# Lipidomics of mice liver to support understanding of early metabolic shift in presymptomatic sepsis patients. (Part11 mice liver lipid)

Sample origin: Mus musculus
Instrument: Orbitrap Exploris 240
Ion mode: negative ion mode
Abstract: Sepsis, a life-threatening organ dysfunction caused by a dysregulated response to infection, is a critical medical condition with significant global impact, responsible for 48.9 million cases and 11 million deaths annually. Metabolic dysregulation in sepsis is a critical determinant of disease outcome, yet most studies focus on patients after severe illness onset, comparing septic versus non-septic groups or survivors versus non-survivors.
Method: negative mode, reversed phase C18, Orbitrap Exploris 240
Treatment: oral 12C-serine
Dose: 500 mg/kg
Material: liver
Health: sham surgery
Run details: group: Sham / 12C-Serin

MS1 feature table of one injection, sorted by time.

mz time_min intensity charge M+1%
207.837 0.54 3.3e5 - -
205.840 0.54 3.1e5 - -
549.167 0.54 3.1e5 1 21
201.802 0.54 2.2e5 - -
259.816 0.54 1.7e5 - -
242.898 0.54 1.2e5 - -
223.927 0.54 1.2e5 - -
209.834 0.54 1.1e5 - -
665.215 0.54 1.1e5 - -
242.852 0.54 1.0e5 - -
223.839 0.54 8.8e4 - -
297.869 0.54 8.8e4 - -
339.915 0.54 8.2e4 - -
261.892 0.54 7.9e4 - -
492.109 0.54 7.7e4 - -
311.875 0.54 7.2e4 - -
208.936 0.54 7.0e4 - -
494.106 0.54 6.8e4 - -
219.950 0.55 1.4e5 - -
503.162 0.55 9.5e4 - -
617.155 0.55 7.3e4 - -
267.073 0.56 1.7e5 - -
341.109 0.56 9.8e4 - -
295.025 0.56 7.1e4 - -
394.892 0.57 3.0e5 - -
248.960 0.57 2.9e5 - -
378.918 0.57 2.5e5 - -
264.934 0.57 2.4e5 - -
410.866 0.57 2.0e5 - -
348.895 0.57 1.4e5 - -
332.922 0.57 1.4e5 - -
478.853 0.57 1.4e5 - -
243.062 0.57 1.3e5 - -
546.841 0.57 1.3e5 - -
462.879 0.57 1.2e5 - -
562.815 0.57 1.1e5 - -
614.828 0.57 1.1e5 - -
484.870 0.57 1.0e5 - -
316.948 0.57 1.0e5 - -
280.908 0.57 1.0e5 - -
630.802 0.57 9.6e4 - -
530.867 0.57 8.8e4 - -
500.844 0.57 8.6e4 - -
646.775 0.57 8.3e4 - -
416.883 0.57 8.2e4 - -
432.857 0.57 7.6e4 - -
342.878 0.57 7.3e4 - -
516.819 0.57 7.2e4 - -
698.790 0.57 7.0e4 - -
692.774 0.57 6.8e4 - -
798.726 0.57 6.8e4 - -
226.966 0.58 2.7e5 1 11
310.931 0.58 2.7e5 - -
326.905 0.58 1.7e5 - -
294.954 0.58 1.4e5 1 20
258.917 0.58 1.1e5 - -
608.811 0.58 1.1e5 - -
676.798 0.58 8.3e4 - -
760.759 0.58 8.0e4 - -
714.764 0.58 7.8e4 - -
540.824 0.59 9.1e4 - -
456.862 0.60 1.6e5 - -
524.849 0.60 1.4e5 - -
592.837 0.60 8.6e4 - -
255.066 0.61 1.4e5 - -
253.051 0.61 1.4e5 - -
208.977 0.61 8.4e4 - -
271.061 0.62 1.8e5 - -
230.957 0.62 1.1e5 - -
586.820 0.62 1.1e5 - -
269.045 0.64 1.6e5 - -
272.959 0.64 1.0e5 - -
654.807 0.64 9.1e4 1 20
342.992 0.65 1.4e5 - -
375.932 0.65 8.8e4 - -
329.927 0.65 8.7e4 - -
365.904 0.65 7.1e4 - -
330.992 0.65 6.7e4 - -
282.009 0.66 1.9e5 - -
283.006 0.66 1.2e5 - -
299.934 0.66 1.1e5 - -
289.906 0.66 7.7e4 - -
533.312 0.69 2.7e5 1 32
204.974 0.69 1.7e5 - -
325.967 0.70 1.6e5 - -
403.946 0.70 1.1e5 - -
207.837 0.70 8.8e4 - -
215.868 0.70 7.1e4 - -
205.840 0.70 7.0e4 - -
323.969 0.71 2.6e5 - -
267.002 0.71 1.3e5 - -
499.306 0.72 2.7e5 1 34
486.882 0.72 1.2e5 - -
529.166 0.73 3.7e5 - -
372.901 0.73 3.5e5 - -
297.047 0.73 2.5e5 - -
574.038 0.73 2.2e5 - -
540.059 0.73 1.3e5 - -
554.869 0.73 1.0e5 - -
374.245 0.73 9.0e4 - -
240.059 0.75 4.1e5 - -
433.964 0.75 4.0e5 - -
434.872 0.75 3.4e5 - -
297.107 0.75 3.1e5 - -
241.056 0.75 2.9e5 - -
400.944 0.75 2.8e5 - -
225.008 0.75 2.7e5 - -
384.949 0.75 2.6e5 - -
201.071 0.75 2.4e5 - -
677.222 0.75 2.3e5 - -
398.943 0.75 2.2e5 - -
397.945 0.75 2.0e5 - -
310.870 0.75 2.0e5 - -
576.037 0.75 1.9e5 - -
339.056 0.75 1.9e5 - -
638.833 0.75 1.8e5 - -
338.984 0.75 1.8e5 - -
418.894 0.75 1.8e5 - -
394.946 0.75 1.6e5 - -
538.061 0.75 1.6e5 - -
353.013 0.75 1.5e5 - -
399.945 0.75 1.4e5 - -
369.080 0.75 1.4e5 - -
370.044 0.75 1.3e5 - -
378.951 0.75 1.3e5 - -
421.226 0.75 1.3e5 - -
700.804 0.75 1.1e5 - -
616.840 0.75 1.1e5 - -
396.944 0.75 1.0e5 - -
564.830 0.75 1.0e5 - -
359.022 0.75 9.4e4 - -
356.924 0.75 9.0e4 - -
576.802 0.75 8.8e4 - -
440.828 0.75 8.1e4 - -
277.184 0.75 7.9e4 - -
290.934 0.75 7.8e4 - -
316.887 0.75 7.7e4 - -
500.918 0.75 7.1e4 - -
246.852 0.75 7.0e4 - -
460.875 0.75 6.9e4 - -
423.935 0.76 4.4e5 1 27
371.040 0.76 4.2e5 1 23
440.889 0.76 3.4e5 - -
502.859 0.76 2.9e5 - -
570.846 0.76 2.5e5 - -
371.957 0.76 2.4e5 - -
398.039 0.76 2.3e5 - -
501.322 0.76 2.1e5 - -
203.074 0.76 2.0e5 - -
381.986 0.76 1.9e5 - -
530.043 0.76 1.9e5 - -
447.058 0.76 1.8e5 - -
328.956 0.76 1.5e5 - -
456.991 0.76 1.4e5 - -
402.947 0.76 1.4e5 - -
322.887 0.76 1.1e5 - -
278.908 0.76 1.1e5 - -
446.845 0.76 1.1e5 - -
451.969 0.76 9.5e4 - -
424.911 0.76 9.5e4 - -
227.495 0.76 8.9e4 - -
518.833 0.76 7.7e4 - -
396.959 0.77 2.9e5 - -
431.026 0.77 2.4e5 - -
423.016 0.77 2.1e5 - -
265.148 0.77 1.8e5 - -
294.885 0.77 1.7e5 - -
248.900 0.77 1.7e5 - -
508.876 0.77 1.6e5 - -
368.006 0.77 1.5e5 - -
305.917 0.77 1.3e5 - -
508.815 0.77 1.3e5 - -
377.947 0.77 1.3e5 - -
394.039 0.77 1.1e5 - -
289.938 0.77 1.0e5 - -
644.789 0.77 9.9e4 - -
297.153 0.78 2.6e5 1 28
367.918 0.78 2.0e5 - -
386.931 0.78 1.4e5 - -
548.852 0.78 7.6e4 - -
388.927 0.78 7.5e4 - -
232.764 0.79 1.2e5 - -
378.858 0.79 1.1e5 - -
234.761 0.80 9.2e4 - -
373.039 0.81 4.2e5 1 16
409.930 0.81 1.4e5 - -
411.927 0.81 1.3e5 - -
451.016 0.81 1.2e5 - -
419.959 0.81 1.1e5 - -
415.086 0.81 9.7e4 - -
632.817 0.83 1.3e5 - -
459.040 0.84 1.9e5 1 33
461.000 0.84 1.2e5 - -
568.268 0.84 9.2e4 - -
325.996 0.84 8.6e4 - -
414.995 0.84 7.9e4 - -
309.174 0.86 7.6e4 - -
257.819 0.86 7.0e4 - -
619.288 0.87 1.8e5 1 43
544.268 0.87 7.6e4 - -
479.029 0.88 2.1e5 - -
473.054 0.88 2.0e5 - -
313.078 0.88 1.5e5 - -
396.001 0.88 1.5e5 - -
497.034 0.88 1.3e5 - -
401.052 0.88 1.3e5 - -
470.978 0.88 1.2e5 1 27
445.059 0.88 1.0e5 - -
497.955 0.88 9.8e4 - -
460.950 0.88 9.7e4 - -
403.048 0.88 9.5e4 - -
441.937 0.88 9.4e4 - -
451.967 0.88 9.0e4 - -
610.315 0.88 8.2e4 - -
442.025 0.88 7.9e4 - -
299.026 0.88 7.3e4 - -
445.977 0.88 7.3e4 - -
586.315 0.89 3.6e5 1 35
388.155 0.89 3.6e5 1 24
433.956 0.91 4.4e5 1 25
423.927 0.91 2.5e5 1 33
443.985 0.91 1.5e5 - -
205.840 0.91 1.2e5 - -
210.012 0.91 1.0e5 - -
297.047 0.91 8.4e4 - -
498.263 0.92 2.4e5 - -
207.837 0.92 1.1e5 - -
562.315 0.94 4.5e5 1 31
215.868 0.94 7.4e4 - -
293.179 0.95 9.0e4 - -
255.822 0.95 8.5e4 - -
325.184 0.96 4.2e5 1 26
483.311 0.96 3.9e5 1 37
474.262 0.96 1.2e5 - -
458.001 0.98 3.1e5 - -
257.955 0.98 1.2e5 - -
224.028 0.98 1.1e5 - -
507.983 0.98 9.6e4 - -
602.302 0.99 3.7e5 1 36
664.292 0.99 3.2e5 1 47
1179.662 0.99 2.9e5 - -
748.305 0.99 2.9e5 1 30
552.309 0.99 2.8e5 1 30
252.997 0.99 2.6e5 - -
878.263 0.99 2.5e5 - -
940.233 0.99 2.0e5 1 53
696.292 0.99 2.0e5 - -
728.300 0.99 1.9e5 1 56
670.289 0.99 1.9e5 - -
748.246 0.99 1.7e5 - -
732.260 0.99 1.5e5 - -
726.311 0.99 1.4e5 - -
800.248 0.99 1.2e5 - -
222.985 0.99 1.2e5 - -
501.099 0.99 1.2e5 - -
868.235 0.99 9.3e4 - -
295.043 0.99 6.8e4 - -
872.246 1.00 3.5e5 1 42
629.320 1.00 1.5e5 - -
313.054 1.00 1.1e5 - -
894.237 1.00 7.4e4 - -
348.984 1.00 6.7e4 - -
494.245 1.01 3.4e5 - -
313.078 1.01 2.5e5 - -
465.246 1.01 1.2e5 - -
377.272 1.01 8.5e4 - -
274.960 1.01 8.2e4 - -
660.254 1.02 2.4e5 - -
622.246 1.02 1.9e5 - -
608.239 1.02 9.4e4 - -
225.002 1.02 8.7e4 - -
248.960 1.02 7.3e4 - -
528.309 1.03 4.1e5 1 23
578.301 1.03 3.7e5 - -
722.223 1.03 3.6e5 1 45
640.293 1.03 2.8e5 - -
1131.663 1.03 2.2e5 1 75
724.305 1.03 2.1e5 - -
916.232 1.03 2.0e5 - -
704.299 1.03 1.7e5 - -
784.193 1.03 1.5e5 - -
852.181 1.03 1.5e5 - -
672.291 1.03 1.4e5 - -
295.228 1.03 1.2e5 - -
543.224 1.03 9.4e4 - -
734.259 1.03 7.7e4 - -
802.247 1.03 7.7e4 - -
848.246 1.04 2.0e5 - -
702.311 1.04 1.3e5 - -
258.952 1.04 9.9e4 - -
435.082 1.05 3.7e5 - -
1107.663 1.05 3.1e5 - -
554.302 1.06 4.5e5 - -
616.293 1.06 4.2e5 1 21
700.304 1.06 3.6e5 - -
824.246 1.06 3.6e5 1 30
553.048 1.06 3.6e5 1 48
582.002 1.06 3.3e5 - -
1043.612 1.06 2.6e5 1 60
680.299 1.06 2.3e5 - -
648.291 1.06 2.1e5 - -
678.311 1.06 1.9e5 1 43
203.074 1.06 1.9e5 - -
581.320 1.06 1.8e5 - -
778.248 1.06 1.7e5 - -
700.245 1.06 1.7e5 - -
684.260 1.06 1.6e5 - -
960.219 1.06 1.4e5 - -
573.970 1.06 1.3e5 - -
477.067 1.06 1.2e5 - -
1213.618 1.06 1.2e5 - -
519.078 1.06 1.2e5 - -
768.292 1.06 9.7e4 - -
898.249 1.06 8.2e4 - -
318.023 1.06 8.0e4 - -
846.234 1.06 7.4e4 - -
227.492 1.06 7.1e4 - -
616.247 1.07 4.4e5 1 25
1019.610 1.07 3.9e5 1 70
892.233 1.07 2.2e5 1 26
583.002 1.07 2.2e5 1 46
201.071 1.07 2.0e5 - -
231.932 1.07 2.0e5 - -
622.289 1.07 1.8e5 - -
556.299 1.07 1.7e5 - -
511.962 1.07 1.7e5 - -
571.973 1.07 1.6e5 - -
830.263 1.07 1.6e5 - -
752.247 1.07 1.4e5 - -
475.071 1.07 1.1e5 - -
584.238 1.07 1.0e5 - -
547.073 1.07 1.0e5 - -
227.495 1.07 8.8e4 - -
712.261 1.07 8.8e4 - -
710.259 1.07 8.2e4 - -
1022.192 1.07 8.2e4 - -
954.203 1.07 7.8e4 - -
768.230 1.07 7.7e4 - -
299.919 1.07 7.0e4 - -
450.262 1.08 4.0e5 - -
228.960 1.08 3.0e5 - -
698.223 1.08 3.0e5 - -
339.200 1.08 2.2e5 - -
513.959 1.08 1.6e5 - -
598.245 1.08 1.4e5 - -
828.181 1.08 1.1e5 - -
212.946 1.08 8.6e4 - -
300.004 1.08 7.6e4 - -
535.019 1.09 1.9e5 - -
306.937 1.09 1.7e5 - -
636.254 1.09 1.4e5 - -
211.949 1.09 1.1e5 - -
995.610 1.11 7.6e4 - -
324.943 1.11 7.1e4 - -
526.294 1.12 3.8e5 1 30
606.236 1.12 2.2e5 1 24
544.265 1.12 2.1e5 1 25
674.223 1.12 9.0e4 1 42
229.874 1.12 8.7e4 - -
528.273 1.13 1.1e5 - -
533.059 1.13 8.1e4 - -
246.852 1.13 7.1e4 - -
658.333 1.16 2.2e5 1 38
720.304 1.16 2.2e5 1 38
609.038 1.16 1.1e5 1 43
212.911 1.16 7.1e4 - -
788.292 1.17 1.2e5 1 46
378.858 1.19 9.0e4 - -
502.294 1.23 4.2e5 1 29
526.294 1.23 1.1e5 - -
549.053 1.23 8.0e4 - -
507.975 1.25 1.5e5 1 44
497.946 1.25 9.1e4 1 24
518.004 1.25 8.2e4 - -
283.032 1.25 7.8e4 - -
232.764 1.26 6.9e4 - -
473.283 1.28 1.8e5 1 26
205.840 1.28 1.2e5 - -
207.837 1.28 1.2e5 - -
616.362 1.29 1.3e5 1 33
489.259 1.30 9.0e4 - -
634.334 1.32 2.3e5 1 51
764.291 1.32 1.4e5 1 32
506.324 1.32 1.0e5 - -
826.259 1.32 7.7e4 - -
702.320 1.32 7.5e4 - -
204.974 1.33 2.5e5 - -
696.303 1.33 2.5e5 1 34
1061.679 1.33 1.6e5 1 34
271.007 1.33 1.6e5 - -
436.059 1.33 1.2e5 - -
579.064 1.33 1.2e5 - -
499.072 1.33 1.1e5 - -
551.983 1.33 8.2e4 - -
618.308 1.33 7.8e4 - -
692.279 1.33 7.6e4 - -
246.965 1.33 6.9e4 - -
533.059 1.34 3.9e5 1 43
530.302 1.34 3.8e5 1 26
592.292 1.34 3.7e5 1 31
